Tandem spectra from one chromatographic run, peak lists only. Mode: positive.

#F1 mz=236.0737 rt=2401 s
strong (>30%): 57.0121 95.0540 140.9491 180.1110 218.9990
medium (5-30%): 55.9590 57.9900 77.0400 102.1420 104.0760 104.9510 133.1170 179.1181
weak (<5%): 135.1710

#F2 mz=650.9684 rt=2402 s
strong (>30%): 264.3040 354.6840 382.7330 424.7931 508.9730 524.0070 551.0040
medium (5-30%): 439.8080 466.6701 466.9881 482.0661 512.8751 582.9440 632.5881

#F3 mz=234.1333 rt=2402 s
strong (>30%): 111.0640 155.0970 173.0820 217.0850
medium (5-30%): 54.9610 57.0120 70.9850 83.0540 89.0051 101.0250 129.0980 198.9351 206.0220 216.1360

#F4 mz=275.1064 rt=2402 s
strong (>30%): 105.0340 197.0210 257.1390
medium (5-30%): 56.9131 80.9980 95.0440 110.9910 122.9880 137.0640 149.0510 165.0110 173.0081 175.1170 201.1471

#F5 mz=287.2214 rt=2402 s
strong (>30%): 69.0110 81.0380 99.0570 111.0031
medium (5-30%): 54.9180 72.9390 95.0511 97.1070 123.1300 133.0640 135.1040 161.0170 175.1191 269.1440

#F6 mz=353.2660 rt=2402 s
strong (>30%): 68.9810 83.1060 95.0820 97.1240 99.0331 100.0960 129.1600 230.0730 293.1631 335.1320
medium (5-30%): 81.0830 135.0980 149.1570 197.0500

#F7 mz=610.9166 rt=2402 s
strong (>30%): 355.0780 356.0300
medium (5-30%): 72.9981 91.0640 149.0780 221.1570 239.0370 298.9060 300.0720 415.9160 426.7880 468.7371 510.8741 543.0051

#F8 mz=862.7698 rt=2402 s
strong (>30%): 184.1520 264.2880 285.1431 298.8780
medium (5-30%): 72.9991 201.0000 236.2051 281.0080 354.8560 355.1600 356.0670 549.4930 606.9610 621.5110

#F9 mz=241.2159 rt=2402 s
strong (>30%): 54.9590 56.9320 69.0540 71.0451 83.0321 93.1060 95.1050 97.0990 104.9960 107.0931 109.1081 223.0390
medium (5-30%): 114.0431 181.0521

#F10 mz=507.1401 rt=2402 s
strong (>30%): 123.0750 124.0551 353.9301 412.0820 423.8070 465.7961 479.7511
medium (5-30%): 71.0381 104.1420 382.1970 396.2000 424.3140 466.1610 490.1940

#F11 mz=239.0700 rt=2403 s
strong (>30%): 44.9221 56.9571 73.0460 90.9861 95.0670 104.9920 221.0180
medium (5-30%): 69.0090 81.1020 89.0130 109.1250 119.1130 122.9880 133.1530

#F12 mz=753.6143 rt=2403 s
strong (>30%): 184.0840
medium (5-30%): 185.0980 186.1790 570.5480
weak (<5%): 86.0820

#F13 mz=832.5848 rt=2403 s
strong (>30%): 184.0580 649.5820 773.5541
medium (5-30%): 86.0660 146.8991 533.4980 535.3500 535.7341 537.5260 547.5460 559.4420 561.4771 573.5430 575.4960

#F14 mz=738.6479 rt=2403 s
strong (>30%): 184.0350
medium (5-30%): 185.0070
weak (<5%): 86.1000

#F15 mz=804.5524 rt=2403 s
strong (>30%): 184.0511 621.5290 745.5530
medium (5-30%): 86.1140 146.9690 495.3851 551.3800 599.5651 607.3730
weak (<5%): 313.2070

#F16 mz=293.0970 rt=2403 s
strong (>30%): 101.0630 122.9810
medium (5-30%): 56.9710 58.9460 70.9760 97.1150 137.1640 148.9920 193.1450 196.9810 209.1321 233.1810 237.2151 275.2800

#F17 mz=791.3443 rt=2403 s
strong (>30%): 184.0090
medium (5-30%): 314.3460 315.3401 493.4320 495.3780 521.4150 775.2940 775.6170
weak (<5%): 264.1150 315.0040 315.7581 519.3901 521.9521 651.6600

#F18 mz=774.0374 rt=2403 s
strong (>30%): 102.1350 149.0530 184.0081 221.0020 225.0330 239.0461 240.0560 300.0810 465.9260 507.9451 511.8501 539.9861 575.8120 589.0920

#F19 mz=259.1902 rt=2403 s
strong (>30%): 83.0261 98.9750 101.0350 120.9780 122.9840 128.9440 133.0750 147.0110 175.0281 189.1630 199.0961 203.1160 217.0771 241.0461

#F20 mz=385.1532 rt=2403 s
strong (>30%): 167.0181 223.1321 225.0030 227.0040 239.0640 241.2050 358.6760
medium (5-30%): 91.0720 148.9350 221.1550 225.9580 240.8310 299.0790 301.0950

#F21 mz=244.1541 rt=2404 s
strong (>30%): 54.9081 83.0350
medium (5-30%): 73.0050 111.9540 157.9110 160.0090 216.0690 225.9791
weak (<5%): 57.0251 85.0330 113.9990 144.0300 161.9591 170.1220

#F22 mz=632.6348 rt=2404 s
strong (>30%): 264.2501
medium (5-30%): 252.1861 282.2260 354.7280 382.7130 397.9150 424.7110 439.8831 466.8810 508.9770 510.1530 523.8680 550.9691 614.5880

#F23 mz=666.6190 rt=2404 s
strong (>30%): 369.3770
medium (5-30%): 147.0450 431.7451 459.2220 498.1691 500.8141 515.8730 529.8060 542.5861 553.2520 610.4790 624.9870 631.7310 648.6880

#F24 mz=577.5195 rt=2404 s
strong (>30%): 67.0060 69.0460 71.0950 80.9930 83.0620 85.0171 97.0660 109.0770 111.1271 121.1111 123.0850 135.0921 239.2910 265.2710

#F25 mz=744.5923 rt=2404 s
strong (>30%): 184.0180
medium (5-30%): 73.9690 146.8480 184.9200 498.7570 513.7890 514.1620 540.8140 604.3311 604.6670 621.5361 622.9421
weak (<5%): 86.0811 471.9221

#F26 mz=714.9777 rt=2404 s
strong (>30%): 383.7520 425.7900 468.0140 482.8020 509.9540 513.7971 541.9520 577.9811 605.0660
medium (5-30%): 398.6871 399.9091 467.5680 514.1771 563.8411

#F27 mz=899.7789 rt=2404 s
strong (>30%): 81.0730 93.1020 97.1110 123.1251 135.0370 551.4320 552.4960 576.6170 577.5220 599.4510 601.5440 602.5570 603.5630 625.6040

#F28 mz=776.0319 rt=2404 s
strong (>30%): 471.7490 512.9260 513.8810 517.8460 544.9570 581.9321 609.0610 718.7141
medium (5-30%): 386.7731 429.7750 440.9731 484.8210 545.8420 719.0961

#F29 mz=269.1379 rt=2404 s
strong (>30%): 54.9610 57.0350 99.0080 100.0230
medium (5-30%): 55.8911 71.0500 81.1100 83.0510 85.1120 88.1070 97.1360 109.0460 158.0630 228.0930

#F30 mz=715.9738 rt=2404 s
strong (>30%): 385.7060 400.6990 427.7340 428.1071 469.8550 484.8310 511.9011 515.8430 543.8461 579.8660 606.9720
medium (5-30%): 384.7210 399.7930 564.9321

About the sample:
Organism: Homo sapiens
Instrument: Orbitrap Eclipse
Preparation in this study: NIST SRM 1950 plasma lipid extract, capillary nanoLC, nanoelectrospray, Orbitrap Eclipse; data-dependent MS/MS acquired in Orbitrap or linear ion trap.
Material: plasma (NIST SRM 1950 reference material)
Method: MS/MS in quadrupole linear ion trap
Data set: Maximizing MS/MS Acquisition for Lipidomics Using Capillary Separation and Orbitrap Tribrid Mass Spectrometer
Keywords: lipidomics, nanoLC, tribrid instrument
Accession: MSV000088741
